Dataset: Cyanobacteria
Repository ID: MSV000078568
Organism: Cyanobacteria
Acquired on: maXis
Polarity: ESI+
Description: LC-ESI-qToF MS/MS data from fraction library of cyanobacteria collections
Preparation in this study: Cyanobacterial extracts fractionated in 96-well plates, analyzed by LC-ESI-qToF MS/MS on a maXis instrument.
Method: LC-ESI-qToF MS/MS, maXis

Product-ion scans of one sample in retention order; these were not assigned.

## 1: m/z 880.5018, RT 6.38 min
m/z:593.321; rel:100 / m/z:596.329; rel:86 / m/z:593.821; rel:69 / m/z:594.321; rel:32 / m/z:880.495; rel:29 / m/z:597.333; rel:29 / m/z:594.823; rel:11 / m/z:595.824; rel:7 / m/z:598.333; rel:7 / m/z:595.313; rel:6

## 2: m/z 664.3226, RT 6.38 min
m/z:244.132; rel:100 / m/z:596.329; rel:89 / m/z:419.236; rel:33 / m/z:597.334; rel:29 / m/z:363.188; rel:17 / m/z:420.239; rel:15 / m/z:245.134; rel:14 / m/z:598.335; rel:11 / m/z:662.362; rel:10 / m/z:134.096; rel:9

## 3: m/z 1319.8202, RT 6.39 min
m/z:614.424; rel:100 / m/z:746.468; rel:63 / m/z:596.413; rel:63 / m/z:615.427; rel:40 / m/z:597.418; rel:39 / m/z:747.467; rel:33 / m/z:616.428; rel:19 / m/z:578.405; rel:18 / m/z:574.359; rel:15 / m/z:344.205; rel:13

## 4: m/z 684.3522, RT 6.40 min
m/z:684.344; rel:100 / m/z:352.171; rel:10 / m/z:355.163; rel:6 / m/z:584.293; rel:6 / m/z:596.326; rel:5 / m/z:681.436; rel:4 / m/z:574.349; rel:4 / m/z:252.119; rel:3 / m/z:356.164; rel:3 / m/z:576.340; rel:3

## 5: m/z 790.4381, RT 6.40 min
m/z:562.291; rel:100 / m/z:790.430; rel:85 / m/z:563.297; rel:57 / m/z:676.363; rel:42 / m/z:638.385; rel:22 / m/z:596.329; rel:22 / m/z:597.328; rel:21 / m/z:677.354; rel:18 / m/z:564.305; rel:14 / m/z:393.199; rel:13

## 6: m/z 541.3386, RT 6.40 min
m/z:541.333; rel:100 / m/z:510.483; rel:9 / m/z:410.236; rel:7 / m/z:140.092; rel:6 / m/z:378.237; rel:6 / m/z:392.734; rel:6 / m/z:438.760; rel:5 / m/z:488.264; rel:5 / m/z:490.002; rel:5 / m/z:533.293; rel:5

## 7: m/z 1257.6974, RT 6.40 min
m/z:684.344; rel:100 / m/z:685.348; rel:47 / m/z:686.347; rel:12 / m/z:596.331; rel:9

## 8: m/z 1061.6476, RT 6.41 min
m/z:488.297; rel:100 / m/z:485.334; rel:96 / m/z:596.328; rel:93 / m/z:597.333; rel:43 / m/z:486.337; rel:28 / m/z:489.300; rel:27 / m/z:487.338; rel:9 / m/z:598.336; rel:9 / m/z:490.300; rel:6 / m/z:1061.633; rel:5

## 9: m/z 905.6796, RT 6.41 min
m/z:332.331; rel:100 / m/z:333.334; rel:23 / m/z:596.332; rel:17 / m/z:597.333; rel:4 / m/z:334.335; rel:4

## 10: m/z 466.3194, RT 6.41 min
m/z:286.165; rel:100 / m/z:268.155; rel:61 / m/z:240.160; rel:29 / m/z:463.352; rel:24 / m/z:265.194; rel:23 / m/z:283.199; rel:22 / m/z:464.356; rel:21 / m/z:241.162; rel:19 / m/z:169.139; rel:18 / m/z:168.136; rel:17

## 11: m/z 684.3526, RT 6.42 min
m/z:684.345; rel:100 / m/z:355.163; rel:14 / m/z:680.429; rel:8 / m/z:682.438; rel:8 / m/z:569.277; rel:8 / m/z:597.319; rel:7 / m/z:681.441; rel:7 / m/z:352.171; rel:6 / m/z:252.121; rel:5 / m/z:584.292; rel:5

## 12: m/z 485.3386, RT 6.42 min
m/z:485.335; rel:100 / m/z:388.283; rel:24 / m/z:305.183; rel:10 / m/z:391.242; rel:9 / m/z:389.286; rel:6 / m/z:306.184; rel:6 / m/z:301.146; rel:3 / m/z:138.051; rel:3 / m/z:308.150; rel:3 / m/z:287.170; rel:3
